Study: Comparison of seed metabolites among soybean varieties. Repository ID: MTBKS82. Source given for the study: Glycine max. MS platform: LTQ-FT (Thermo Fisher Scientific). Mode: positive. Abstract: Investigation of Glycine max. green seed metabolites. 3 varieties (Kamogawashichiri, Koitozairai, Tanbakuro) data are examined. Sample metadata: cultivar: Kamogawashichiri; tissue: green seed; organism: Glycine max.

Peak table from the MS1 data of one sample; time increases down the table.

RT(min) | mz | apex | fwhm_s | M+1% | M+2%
7.81 | 1118.774 | 1.4e3 | 81 | - | -
7.86 | 810.897 | 8.9e2 | 84 | - | -
7.86 | 982.477 | 8.0e2 | 17 | - | -
8.05 | 626.280 | 9.7e2 | 90 | - | -
8.10 | 551.854 | 1.5e3 | 79 | - | -
8.10 | 304.634 | 1.2e3 | 294 | - | -
8.10 | 1119.695 | 1.1e3 | 117 | - | -
8.20 | 235.181 | 5.2e3 | 12 | 16 | -
8.34 | 235.177 | 9.9e2 | 82 | - | -
8.70 | 381.080 | 2.2e3 | 64 | - | -
8.70 | 906.430 | 1.3e3 | 45 | 46 | -
8.79 | 810.395 | 9.9e2 | 59 | - | -
8.84 | 391.285 | 2.0e3 | 80 | - | -
8.89 | 1118.773 | 1.2e3 | 31 | 65 | -
8.89 | 376.019 | 1.1e3 | 15 | - | -
8.99 | 524.198 | 1.2e3 | 58 | - | -
9.09 | 376.019 | 1.1e3 | 22 | - | -
9.20 | 1140.658 | 4.0e3 | 145 | - | -
9.26 | 235.180 | 5.0e3 | 49 | - | -
9.31 | 981.976 | 8.2e2 | 52 | - | -
9.36 | 235.182 | 4.4e3 | 12 | 11 | -
9.36 | 810.963 | 1.4e3 | 232 | - | -
9.36 | 1139.614 | 1.1e3 | 52 | - | -
9.36 | 1119.780 | 7.6e2 | 34 | - | -
9.46 | 551.854 | 1.9e3 | 84 | 49 | -
9.46 | 379.041 | 1.0e3 | 18 | - | -
9.46 | 469.354 | 9.3e2 | 126 | - | -
9.46 | 981.474 | 8.0e2 | 18 | - | -
9.51 | 1139.654 | 5.9e3 | 145 | - | -
9.51 | 810.441 | 1.6e3 | 155 | - | -
9.51 | 609.269 | 1.1e3 | 15 | - | -
9.51 | 1147.760 | 9.6e2 | 118 | - | -
9.51 | 324.207 | 8.8e2 | 146 | - | -
9.56 | 378.016 | 1.1e3 | 94 | - | -
9.61 | 376.019 | 1.0e3 | 35 | - | -
9.61 | 1119.695 | 9.8e2 | 18 | - | -
9.66 | 810.898 | 9.2e2 | 51 | - | -
9.71 | 551.352 | 2.0e3 | 204 | - | -
9.71 | 609.266 | 1.2e3 | 75 | - | -
9.86 | 1101.576 | 1.7e3 | 16 | - | -
